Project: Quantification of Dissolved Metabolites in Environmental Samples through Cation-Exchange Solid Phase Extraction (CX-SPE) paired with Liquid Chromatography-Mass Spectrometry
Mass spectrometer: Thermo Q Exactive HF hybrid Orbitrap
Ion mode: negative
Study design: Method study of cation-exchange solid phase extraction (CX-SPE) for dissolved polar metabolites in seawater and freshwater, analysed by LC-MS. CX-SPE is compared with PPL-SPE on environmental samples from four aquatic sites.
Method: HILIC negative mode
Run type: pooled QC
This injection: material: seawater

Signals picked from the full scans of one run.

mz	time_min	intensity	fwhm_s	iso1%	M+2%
121.051	3.52	5.8e5	11	-	-
148.062	3.52	4.9e5	18	-	-
133.051	3.52	4.5e5	13	-	-
123.055	3.52	4.0e5	31	-	-
110.035	3.52	3.4e5	13	-	-
147.067	3.52	3.3e5	13	-	-
169.976	3.56	1.2e6	10	-	-
114.935	3.56	6.2e5	30	-	-
110.975	3.59	3.1e5	8	-	-
205.159	3.62	4.7e5	463	-	-
173.986	3.66	8.9e5	6	-	-
227.997	3.70	3.7e6	6	9	4
82.040	3.72	8.2e5	6	-	-
61.017	3.75	3.9e5	7	-	-
153.019	3.75	3.3e5	9	-	-
96.976	3.78	7.8e5	115	-	-
61.987	3.80	2.6e6	104	-	-
172.957	3.80	9.5e5	95	-	-
73.028	3.84	3.6e5	50	-	-
101.023	3.92	5.3e5	24	-	-
108.995	3.95	4.7e5	15	-	-
114.935	3.95	4.3e5	13	-	-
61.017	4.08	3.3e5	8	-	-
115.026	4.10	2.2e6	15	-	-
114.019	4.10	1.2e6	14	-	-
82.040	4.17	7.5e5	25	-	-
208.934	4.19	3.0e5	78	-	-
114.935	4.21	4.7e5	16	-	-
91.029	4.22	1.1e6	46	-	-
65.997	4.22	3.2e5	8	-	-
80.964	4.24	6.9e5	68	-	-
96.976	4.27	7.8e5	29	-	-
227.997	4.28	7.3e5	30	-	-
154.947	4.28	3.7e5	93	-	-
377.143	4.35	3.9e5	264	-	-
166.017	4.36	3.8e5	18	-	-
87.044	4.52	3.7e5	91	-	-
235.954	4.53	3.4e5	16	-	-
96.976	4.57	7.6e5	8	-	-
107.036	4.66	6.9e5	7	-	-
114.935	4.66	4.5e5	52	-	-
179.087	4.67	1.1e6	23	-	-
62.984	4.69	1.1e6	9	-	-
61.001	4.71	3.8e5	18	-	-
126.904	4.80	1.1e6	17	-	-
61.997	4.81	3.7e5	9	-	-
66.009	4.81	3.0e5	11	-	-
284.268	4.84	3.4e5	501	-	-
61.978	4.87	9.6e5	14	-	-
62.114	4.87	5.2e5	7	-	-
61.861	4.91	4.9e5	15	-	-
249.977	4.92	6.4e5	307	-	-
61.001	4.92	3.4e5	17	-	-
131.035	4.94	3.6e5	8	-	-
250.892	4.95	3.6e5	20	-	-
61.961	5.00	9.2e5	8	-	-
62.012	5.00	7.0e5	14	-	-
146.965	5.01	4.1e6	30	-	-
248.894	5.01	9.6e5	16	-	-
61.987	5.03	6.0e8	21	0	1
62.984	5.03	2.9e6	20	-	-
273.077	5.03	2.8e6	19	-	-
124.983	5.04	8.1e5	27	-	-
209.949	5.04	5.9e5	35	-	-
166.017	5.06	3.6e5	5	-	-
179.087	5.07	1.5e6	6	6	-
94.029	5.07	6.5e5	6	-	-
134.046	5.12	5.9e5	24	6	-
235.954	5.12	3.7e5	13	-	-
103.039	5.12	3.6e5	10	-	-
94.029	5.14	8.4e5	8	6	-
82.040	5.20	8.5e5	16	-	-
61.016	5.31	3.1e5	10	-	-
200.002	5.32	1.2e6	11	9	-
89.023	5.37	1.0e6	20	-	-
135.944	5.37	4.9e5	167	-	-
106.040	5.45	1.3e7	18	5	-
65.013	5.45	1.7e6	14	-	-
91.029	5.45	1.5e6	17	-	-
82.040	5.45	1.2e6	11	-	-
92.024	5.45	1.0e6	10	-	-
133.051	5.45	5.8e5	11	-	-
131.035	5.45	5.6e5	9	-	-
82.029	5.45	5.3e5	8	-	-
171.067	5.45	5.2e5	10	10	-
123.055	5.45	4.6e5	18	-	-
66.009	5.45	4.5e5	8	-	-
110.035	5.45	4.4e5	17	-	-
122.035	5.45	4.0e5	15	-	-
186.078	5.45	3.5e5	10	-	-
90.009	5.45	3.3e5	10	-	-
107.024	5.45	3.0e5	11	-	-
101.023	5.48	1.0e7	55	5	-
114.935	5.54	4.1e5	26	-	-
61.987	5.67	3.6e6	10	-	-
336.328	5.68	3.4e5	274	-	-
130.040	5.73	5.2e5	6	-	-
163.062	5.75	4.1e5	6	-	-
114.935	5.83	4.0e5	7	-	-
61.987	5.90	3.2e6	15	-	-
237.124	5.90	4.9e5	356	-	-
82.040	5.98	1.3e6	18	-	-
114.935	6.03	3.6e5	7	-	-
107.035	6.09	2.1e6	18	4	-
65.013	6.09	2.1e6	5	-	-
109.040	6.09	1.8e6	18	-	-
91.029	6.09	1.7e6	18	-	-
132.056	6.09	1.3e6	18	-	-
92.024	6.09	1.1e6	9	-	-
120.056	6.09	9.7e5	18	5	4
145.051	6.09	9.1e5	18	-	-
121.051	6.09	8.6e5	17	5	-
68.013	6.09	7.2e5	9	-	-
107.043	6.09	7.2e5	18	-	-
105.045	6.09	7.0e5	18	-	-
136.051	6.09	6.4e5	16	-	-
148.051	6.09	5.9e5	17	5	-
66.009	6.09	5.3e5	5	-	-
118.040	6.09	5.2e5	18	-	-
124.051	6.09	5.1e5	18	-	-
122.035	6.09	4.8e5	6	-	-
147.067	6.09	4.8e5	18	11	-
150.067	6.09	4.6e5	18	-	-
159.067	6.09	4.6e5	18	-	-
90.009	6.09	4.3e5	6	-	-
107.024	6.09	3.7e5	6	-	-
95.024	6.09	3.4e5	18	-	-
175.062	6.09	3.3e5	12	-	-
93.008	6.09	3.3e5	6	-	-
144.056	6.09	3.1e5	18	-	-
138.066	6.09	3.1e5	14	-	-
177.078	6.09	3.1e5	15	-	-
111.055	6.09	3.0e5	17	-	-
114.935	6.14	3.7e5	24	-	-
61.987	6.17	2.9e6	7	-	-
96.976	6.21	8.0e5	121	-	-
107.036	6.23	4.2e5	4	-	-
188.004	6.23	3.1e5	18	19	-
61.001	6.25	4.1e5	61	-	-
221.984	6.29	3.4e5	15	11	-
61.001	6.29	3.0e5	5	-	-
200.002	6.31	2.9e7	15	8	4
139.006	6.33	3.8e5	82	-	-
61.987	6.34	8.0e6	10	-	-
255.233	6.34	2.6e6	508	16	-
146.071	6.34	3.1e5	4	-	-
87.044	6.37	3.5e5	111	-	-
61.987	6.42	3.1e6	10	-	-
114.935	6.49	3.1e5	29	-	-
61.987	6.61	5.0e7	4	-	-
248.973	6.61	3.1e7	472	-	-
106.040	6.61	1.7e7	4	5	2
107.035	6.61	1.0e7	4	4	-
109.040	6.61	4.7e6	4	5	-
132.056	6.61	4.3e6	4	8	2
121.051	6.61	4.2e6	4	-	-
82.040	6.61	4.0e6	4	-	-
145.051	6.61	3.5e6	4	10	-
83.024	6.61	3.1e6	4	3	-
91.029	6.61	2.6e6	4	5	-
131.035	6.61	2.6e6	4	-	-
120.056	6.61	2.1e6	4	6	-
148.051	6.61	2.0e6	4	-	-
133.051	6.61	2.0e6	4	4	19
157.051	6.61	2.0e6	4	-	-
171.067	6.61	2.0e6	4	-	-
163.062	6.61	1.9e6	4	-	-
118.040	6.61	1.7e6	4	-	-
130.040	6.61	1.6e6	4	-	-
134.035	6.61	1.6e6	4	-	-
159.067	6.61	1.5e6	4	-	-
66.009	6.61	1.5e6	4	-	-
147.067	6.61	1.5e6	4	-	-
136.051	6.61	1.3e6	4	-	-
146.072	6.61	1.2e6	4	-	-
122.035	6.61	1.2e6	4	-	-
175.062	6.61	1.2e6	4	-	-
150.067	6.61	1.2e6	4	-	-
124.051	6.61	1.2e6	4	-	-
173.083	6.61	1.1e6	4	-	-
92.024	6.61	1.1e6	4	-	-
90.009	6.61	1.1e6	4	-	-
135.067	6.61	1.1e6	4	-	-
81.045	6.61	1.1e6	4	-	-
123.055	6.61	9.7e5	4	-	-
105.045	6.61	9.7e5	4	-	-
68.013	6.61	9.5e5	4	-	-
177.078	6.61	9.4e5	4	-	-
160.062	6.61	9.3e5	4	-	-
162.067	6.61	9.1e5	4	-	-
65.013	6.61	9.0e5	8	-	-
225.089	6.61	9.0e5	4	-	-
200.094	6.61	9.0e5	4	-	-
95.024	6.61	8.7e5	4	-	-
186.078	6.61	8.2e5	4	-	-
134.071	6.61	7.9e5	4	-	-
189.078	6.61	7.6e5	4	-	-
108.056	6.61	7.3e5	4	-	-
112.040	6.61	7.3e5	4	-	-
144.056	6.61	7.1e5	4	-	-
172.062	6.61	7.1e5	4	-	-
138.066	6.61	6.8e5	4	-	-
184.062	6.61	6.8e5	4	-	-
108.019	6.61	6.6e5	4	-	-
110.035	6.61	6.3e5	4	-	-
104.024	6.61	6.2e5	4	-	-
198.078	6.61	6.2e5	4	-	-
202.073	6.61	6.0e5	4	-	-
149.046	6.61	5.9e5	4	-	-
216.089	6.61	5.9e5	4	-	-
179.057	6.61	5.1e5	4	-	-
185.083	6.61	5.1e5	4	-	-
161.046	6.61	5.0e5	4	-	-
187.062	6.61	4.9e5	4	-	-
174.078	6.61	4.9e5	4	-	-
158.046	6.61	4.8e5	4	-	-
111.055	6.61	4.7e5	4	-	-
201.078	6.61	4.7e5	4	-	-
97.040	6.61	4.4e5	4	-	-
160.051	6.61	4.3e5	4	-	-
133.040	6.61	4.3e5	4	-	-
139.965	6.61	4.2e5	4	-	-
161.083	6.61	4.1e5	4	-	-
94.040	6.61	4.1e5	6	-	-
158.072	6.61	3.7e5	4	-	-
119.024	6.61	3.7e5	4	-	-
183.067	6.61	3.7e5	4	-	-
190.073	6.61	3.7e5	4	-	-
151.062	6.61	3.6e5	4	-	-
65.997	6.61	3.6e5	4	-	-
173.046	6.61	3.5e5	4	-	-
204.089	6.61	3.5e5	6	-	-
210.078	6.61	3.5e5	6	-	-
98.024	6.61	3.4e5	4	-	-
228.089	6.61	3.4e5	6	-	-
191.093	6.61	3.4e5	4	-	-
96.056	6.61	3.3e5	4	-	-
116.024	6.61	3.3e5	4	-	-
67.029	6.61	3.2e5	6	-	-
199.073	6.61	3.2e5	8	-	-
93.008	6.61	3.2e5	5	-	-
239.106	6.61	3.2e5	4	-	-
211.074	6.61	3.2e5	6	-	-
162.078	6.61	3.2e5	4	-	-
125.035	6.61	3.1e5	4	-	-
174.067	6.61	3.0e5	6	-	-
176.082	6.61	2.9e5	5	-	-
164.046	6.61	2.9e5	4	-	-
169.098	6.63	5.9e5	163	13	-
107.043	6.75	3.5e5	16	-	-
61.987	6.82	3.0e6	10	-	-
155.009	6.82	7.7e5	18	-	-
61.001	6.83	3.2e5	7	-	-
377.143	6.85	3.6e5	221	-	-
111.019	6.87	5.3e5	19	-	-
61.017	6.93	3.4e5	6	-	-
124.990	6.94	7.7e5	12	-	-
128.034	7.01	5.4e5	27	-	-
103.039	7.02	1.5e6	26	5	19
228.033	7.07	5.2e5	15	9	-
61.987	7.16	2.6e6	5	-	-
137.024	7.21	3.2e5	11	-	-
105.045	7.33	3.2e5	15	-	-
131.035	7.33	3.2e5	8	-	-
172.991	7.37	3.0e6	12	7	5
107.036	7.44	4.1e5	6	-	-
208.934	7.47	4.0e5	67	-	-
170.996	7.55	4.6e5	89	-	-
96.959	7.57	5.8e5	9	-	-
139.965	7.58	6.0e5	15	-	-
106.040	7.63	7.5e6	6	6	-
107.035	7.63	1.9e6	5	-	-
132.056	7.63	1.0e6	5	-	-
145.051	7.63	6.8e5	5	6	-
120.056	7.63	6.0e5	6	5	-
96.959	7.63	5.6e5	8	-	-
130.040	7.63	4.9e5	5	9	-
105.045	7.63	4.9e5	4	-	-
121.051	7.63	4.8e5	6	-	-
131.035	7.63	4.6e5	5	-	-
134.035	7.63	4.0e5	5	-	-
118.040	7.63	3.9e5	5	-	-
136.051	7.63	3.9e5	6	-	-
171.067	7.63	3.9e5	5	-	-
159.067	7.63	3.3e5	5	-	-
232.925	7.63	3.1e5	45	-	-
166.054	7.64	2.1e7	630	-	-
109.040	7.64	1.2e6	10	-	-
91.029	7.64	1.0e6	5	-	-
65.013	7.64	9.3e5	4	-	-
154.947	7.64	9.2e5	61	-	-
82.040	7.64	9.0e5	10	-	-
92.024	7.64	6.6e5	5	-	-
68.013	7.64	4.5e5	9	-	-
66.009	7.64	3.6e5	4	-	-
148.051	7.64	3.5e5	6	-	-
133.051	7.64	3.4e5	6	-	-
163.062	7.64	3.2e5	9	-	-
61.017	7.79	3.3e5	9	-	-
80.916	7.82	1.4e7	11	-	-
78.918	7.82	1.2e7	11	-	-
142.916	7.83	1.1e6	11	-	-
140.918	7.83	1.0e6	11	-	-
330.862	7.83	5.6e5	12	13	96
61.996	7.83	3.1e5	28	-	-
254.882	7.85	1.1e6	12	-	-
252.884	7.85	1.0e6	12	-	-
83.024	7.91	1.5e6	16	-	-
131.035	7.91	3.8e5	8	-	-
61.987	7.96	2.6e6	6	-	-
168.049	8.01	9.5e5	619	-	-
61.987	8.06	2.9e6	6	-	-
167.057	8.13	1.1e6	627	-	-
139.006	8.13	4.7e5	140	6	-
206.047	8.15	4.9e5	222	-	-
155.001	8.27	8.1e5	12	-	-
170.996	8.29	5.2e5	55	-	-
167.997	8.31	4.7e5	11	-	-
165.981	8.31	3.6e5	12	-	-
154.947	8.37	1.3e6	50	-	-
120.959	8.45	3.3e5	13	-	-
137.986	8.46	7.7e6	13	2	4
172.957	8.57	2.9e6	50	-	-
83.024	8.63	1.4e6	45	-	-
288.909	8.78	4.2e5	9	-	-
286.912	8.79	9.5e5	8	-	-
106.040	8.82	1.0e7	4	5	2
61.987	8.82	5.4e6	4	-	-
107.035	8.82	4.6e6	4	4	-
132.056	8.82	3.5e6	4	7	-
121.051	8.82	2.2e6	3	-	-
171.067	8.82	1.5e6	4	8	-
145.051	8.82	1.5e6	4	7	5
91.029	8.82	1.4e6	4	6	-
133.051	8.82	1.4e6	4	-	-
131.035	8.82	1.3e6	4	-	-
130.040	8.82	1.2e6	4	5	-
148.051	8.82	1.2e6	4	7	-
120.056	8.82	1.1e6	4	5	-
157.051	8.82	1.1e6	4	-	-
118.040	8.82	1.1e6	4	8	-
159.067	8.82	1.1e6	4	-	-
82.040	8.82	1.1e6	5	-	-
134.035	8.82	9.9e5	4	-	-
147.067	8.82	8.9e5	4	-	-
173.083	8.82	8.8e5	3	-	-
163.062	8.82	8.5e5	4	-	-
136.051	8.82	8.2e5	4	-	-
122.035	8.82	7.9e5	4	-	-
90.009	8.82	7.4e5	4	-	-
105.045	8.82	7.3e5	4	-	-
175.062	8.82	6.8e5	3	9	-
66.009	8.82	6.5e5	4	-	-
146.072	8.82	6.3e5	4	-	-
186.078	8.82	6.2e5	4	-	-
92.024	8.82	6.0e5	7	-	-
150.067	8.82	5.6e5	4	-	-
172.062	8.82	5.3e5	4	-	-
144.056	8.82	5.3e5	4	-	-
162.067	8.82	5.0e5	4	-	-
189.078	8.82	5.0e5	4	-	-
198.078	8.82	4.6e5	4	-	-
95.024	8.82	4.6e5	4	-	-
135.067	8.82	4.6e5	3	-	-
202.073	8.82	4.4e5	3	-	-
124.051	8.82	4.2e5	4	-	-
119.024	8.82	4.1e5	3	-	-
200.094	8.82	4.1e5	3	-	-
185.083	8.82	3.8e5	4	-	-
179.057	8.82	3.7e5	4	-	-
160.051	8.82	3.7e5	4	-	-
108.019	8.82	3.6e5	4	-	-
177.078	8.82	3.6e5	4	-	-
184.062	8.82	3.5e5	4	-	-
121.040	8.82	3.3e5	4	-	-
149.046	8.82	3.3e5	4	-	-
133.040	8.82	3.3e5	4	-	-
108.056	8.82	3.3e5	4	-	-
187.062	8.82	3.2e5	4	-	-
216.089	8.82	3.2e5	3	-	-
210.078	8.82	3.1e5	5	-	-
160.062	8.82	3.1e5	3	-	-
161.046	8.82	3.0e5	4	-	-
138.066	8.82	3.0e5	5	-	-
225.089	8.82	2.9e5	5	-	-
132.867	8.84	3.5e5	18	-	-
208.934	8.87	4.0e6	8	-	-
210.931	8.87	1.7e6	8	-	-
167.836	8.87	3.3e5	8	-	-
196.065	8.88	7.3e5	13	7	6
94.924	8.88	5.7e5	9	-	-
169.833	8.88	3.9e5	10	-	-
257.939	8.88	2.9e5	22	-	-
92.927	8.90	8.7e5	9	-	-
246.057	8.92	2.4e6	12	7	33
96.969	8.92	6.7e5	12	-	-
187.097	8.92	2.9e5	9	10	-
88.003	8.93	5.0e5	8	-	-
209.934	8.93	4.0e5	8	-	-
98.966	8.93	3.5e5	12	-	-
